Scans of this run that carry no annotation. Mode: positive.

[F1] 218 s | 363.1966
245.139	4%
363.197	100%

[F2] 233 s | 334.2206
125.099	5%
199.131	15%
215.127	100%
216.132	23%
334.221	12%

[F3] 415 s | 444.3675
95.087	5%
99.045	12%
109.101	5%
119.085	5%
133.102	10%
135.117	4%
137.133	3%
147.117	6%
165.126	3%
165.163	4%
175.150	4%
245.224	11%
263.235	12%
307.261	100%
308.264	26%
325.272	20%
326.274	4%
444.366	56%

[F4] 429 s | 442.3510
107.087	4%
149.132	4%
153.126	15%
251.236	4%
323.256	100%
324.260	24%
325.267	5%
335.166	5%
371.184	5%
442.350	23%

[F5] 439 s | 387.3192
136.919	14%
154.933	6%
172.944	5%
254.246	100%
255.252	20%
267.227	5%
341.136	7%

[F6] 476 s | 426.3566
95.087	8%
109.103	4%
121.100	4%
133.105	3%
145.102	2%
149.132	2%
307.262	100%
308.264	18%
309.270	3%
426.353	16%

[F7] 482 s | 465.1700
205.048	5%
365.144	5%
385.290	100%
386.295	24%
401.160	11%
402.166	5%
419.174	14%
437.186	6%

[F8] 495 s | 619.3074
499.355	6%
617.365	7%
619.307	100%

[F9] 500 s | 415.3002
295.260	5%
309.274	11%
415.300	100%

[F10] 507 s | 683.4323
683.433	100%

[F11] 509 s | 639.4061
553.306	2%
639.406	100%

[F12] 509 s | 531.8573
133.086	100%
144.078	47%
177.112	70%
289.161	45%

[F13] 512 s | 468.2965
133.086	10%
144.073	5%
177.111	5%
378.218	8%
468.297	100%

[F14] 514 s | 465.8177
133.083	6%
166.092	4%
171.059	4%
289.162	4%
338.161	4%
377.193	10%
463.302	100%
464.305	54%

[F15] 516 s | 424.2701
267.266	4%
309.276	13%
324.324	100%
325.331	6%
385.175	18%
424.266	7%

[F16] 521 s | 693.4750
693.473	100%

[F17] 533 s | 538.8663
102.068	51%
133.086	100%
166.088	61%
177.111	90%
188.102	42%
215.124	44%
289.158	53%
333.182	61%
385.253	47%

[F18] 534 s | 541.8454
177.113	11%
541.843	100%

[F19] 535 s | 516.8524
124.082	30%
133.085	69%
144.081	48%
177.111	100%
221.135	29%
311.292	70%
331.161	36%
333.184	71%
377.209	33%
430.396	30%
457.311	31%
481.249	28%

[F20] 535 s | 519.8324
144.075	8%
177.110	12%
377.213	10%
421.242	9%
516.820	11%
517.367	46%
519.829	100%

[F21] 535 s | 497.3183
133.085	7%
144.079	9%
177.113	6%
333.186	6%
497.317	100%

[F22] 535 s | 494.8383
133.088	99%
144.077	91%
166.088	100%
177.112	98%
221.139	47%
333.187	91%
377.211	67%
385.260	66%
481.254	52%

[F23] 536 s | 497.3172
133.086	8%
166.090	6%
177.113	4%
333.184	5%
375.194	4%
377.211	5%
494.304	4%
497.317	100%

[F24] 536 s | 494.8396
133.087	64%
144.074	30%
166.089	45%
177.111	100%
188.102	29%
221.138	40%
289.160	43%
377.208	32%
378.216	34%

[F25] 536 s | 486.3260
133.087	65%
144.077	42%
311.291	100%
333.190	53%
430.393	48%

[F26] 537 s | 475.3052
133.084	6%
144.078	12%
289.159	7%
311.286	5%
333.183	6%
334.196	5%
377.214	5%
413.276	4%
472.285	3%
472.792	6%
473.343	17%
475.303	100%

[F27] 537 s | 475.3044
133.085	8%
144.077	4%
166.090	9%
177.112	9%
265.164	3%
333.194	3%
375.200	5%
377.214	4%
419.225	7%
472.289	4%
473.342	22%
475.303	100%

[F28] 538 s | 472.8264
133.087	100%
144.075	58%
166.094	44%
177.112	82%
188.101	49%
333.184	83%
375.193	37%
377.214	83%
399.272	37%
414.290	54%
419.220	57%
421.236	39%
463.251	42%

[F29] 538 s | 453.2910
166.087	6%
177.112	7%
289.163	6%
333.195	10%
453.291	100%

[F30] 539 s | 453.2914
177.114	7%
377.214	9%
437.231	8%
450.786	5%
453.290	100%

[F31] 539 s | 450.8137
133.086	44%
144.079	58%
177.111	100%
333.185	59%
377.215	97%
428.273	70%
437.235	75%

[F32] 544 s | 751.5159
751.516	100%

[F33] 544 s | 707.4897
707.490	100%

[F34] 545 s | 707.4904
133.086	1%
707.489	100%

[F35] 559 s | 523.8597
133.085	84%
144.077	25%
177.112	100%
221.137	42%
289.161	22%
333.187	38%
377.215	21%

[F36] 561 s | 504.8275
115.963	12%
133.090	15%
177.111	17%
377.215	10%
427.289	10%
504.828	100%

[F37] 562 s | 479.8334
133.086	73%
144.077	100%
166.088	51%
177.114	55%
221.138	65%
289.156	39%
375.194	37%
377.213	85%
419.218	36%

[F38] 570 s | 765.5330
765.532	100%

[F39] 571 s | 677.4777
677.478	100%

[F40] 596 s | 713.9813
102.068	38%
133.087	81%
144.075	84%
166.093	47%
177.112	100%
221.142	31%
377.218	32%
419.229	28%

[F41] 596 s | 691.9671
133.086	51%
144.075	100%
146.090	22%
177.110	79%
188.100	38%
221.138	34%
287.145	26%
333.187	32%
377.213	23%
421.230	27%

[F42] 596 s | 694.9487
133.086	9%
144.076	4%
166.086	4%
177.114	11%
221.134	7%
232.135	4%
289.164	4%
331.167	6%
333.186	7%
377.207	5%
378.216	4%
691.494	27%
692.498	26%
694.949	100%

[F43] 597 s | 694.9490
133.086	8%
144.076	8%
188.102	5%
691.497	24%
692.495	28%
694.950	100%

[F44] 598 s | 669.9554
133.087	87%
144.076	100%
166.093	55%
177.111	91%
188.100	43%
210.117	36%
219.124	37%
221.138	47%
313.299	36%
333.187	61%
377.211	58%

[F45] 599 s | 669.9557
133.086	100%
144.075	60%
166.088	30%
177.111	58%
188.102	37%
221.137	26%
333.185	41%
377.211	56%
378.223	17%
419.221	26%

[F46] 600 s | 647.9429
117.091	18%
124.080	25%
133.086	100%
144.077	70%
166.089	42%
177.110	47%
188.105	40%
210.114	19%
221.137	22%
232.127	27%
333.192	26%
377.214	61%
378.214	29%
463.258	18%
499.360	16%
613.341	18%

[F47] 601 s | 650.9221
133.087	6%
144.078	5%
166.091	4%
177.114	4%
188.103	5%
221.137	3%
333.186	7%
375.191	4%
377.221	3%
647.466	52%
648.470	34%
650.920	100%

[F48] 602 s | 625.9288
133.087	100%
144.077	38%
166.091	25%
177.111	66%
178.113	12%
188.101	31%
199.124	13%
221.137	21%
222.145	13%
283.263	29%
331.171	12%
333.185	35%
377.212	25%
419.224	13%
421.243	15%
427.304	13%
457.304	17%

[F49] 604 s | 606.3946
133.086	4%
144.074	5%
166.090	4%
177.110	5%
221.137	3%
305.150	2%
333.188	4%
421.243	4%
603.442	100%
604.444	83%
606.392	97%

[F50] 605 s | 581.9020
131.070	18%
133.086	70%
144.077	43%
155.097	17%
166.088	43%
177.111	100%
188.105	29%
199.128	19%
210.110	22%
221.139	38%
265.162	18%
283.263	31%
289.160	18%
311.298	26%
333.189	21%
377.214	54%
421.235	18%

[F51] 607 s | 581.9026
133.086	100%
144.080	58%
166.090	51%
177.110	77%
188.102	38%
199.131	46%
283.260	78%
289.157	37%
311.290	39%
377.213	38%

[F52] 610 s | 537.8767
133.086	100%
144.078	61%
166.091	17%
177.112	66%
265.169	19%
333.188	23%
375.196	18%
377.212	32%
419.232	17%
421.241	32%
441.315	17%
471.328	19%
525.284	25%

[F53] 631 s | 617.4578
617.367	2%
617.458	100%

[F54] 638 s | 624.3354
135.044	25%
161.095	49%
199.037	16%
225.084	21%
291.100	51%
292.100	17%
317.145	40%
329.173	27%
355.224	25%
467.217	36%
468.215	16%
624.332	100%

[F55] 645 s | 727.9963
133.085	100%
166.090	32%
177.113	57%
221.137	36%
333.185	35%
377.205	41%

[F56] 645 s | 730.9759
133.086	10%
144.076	13%
188.099	7%
333.188	7%
421.237	6%
441.314	7%
728.492	7%
730.977	100%

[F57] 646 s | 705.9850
111.120	22%
117.094	36%
133.085	100%
144.078	28%
166.093	51%
177.112	82%
188.105	30%
210.115	24%
232.127	39%
289.159	28%
333.187	55%
377.209	24%

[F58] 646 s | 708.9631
133.087	4%
144.078	11%
166.087	11%
177.111	5%
188.104	4%
232.127	4%
287.145	6%
377.216	4%
419.227	4%
421.239	5%
515.346	4%
708.965	100%

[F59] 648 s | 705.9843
124.082	35%
131.069	41%
133.087	100%
144.075	73%
177.110	79%
188.103	51%
221.138	43%
333.188	59%
377.218	52%
421.240	47%
701.398	37%

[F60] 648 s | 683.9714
131.070	40%
133.088	83%
134.094	23%
144.078	53%
166.088	51%
175.094	23%
177.112	100%
188.101	25%
210.113	30%
221.139	36%
309.196	24%
331.170	26%
333.187	44%
377.214	38%
485.339	24%

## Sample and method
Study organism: Homo sapiens
Acquired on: maXis
Health: no asthma
Material: child mattress dust
Study: Mattress Dust
Keywords: asthma
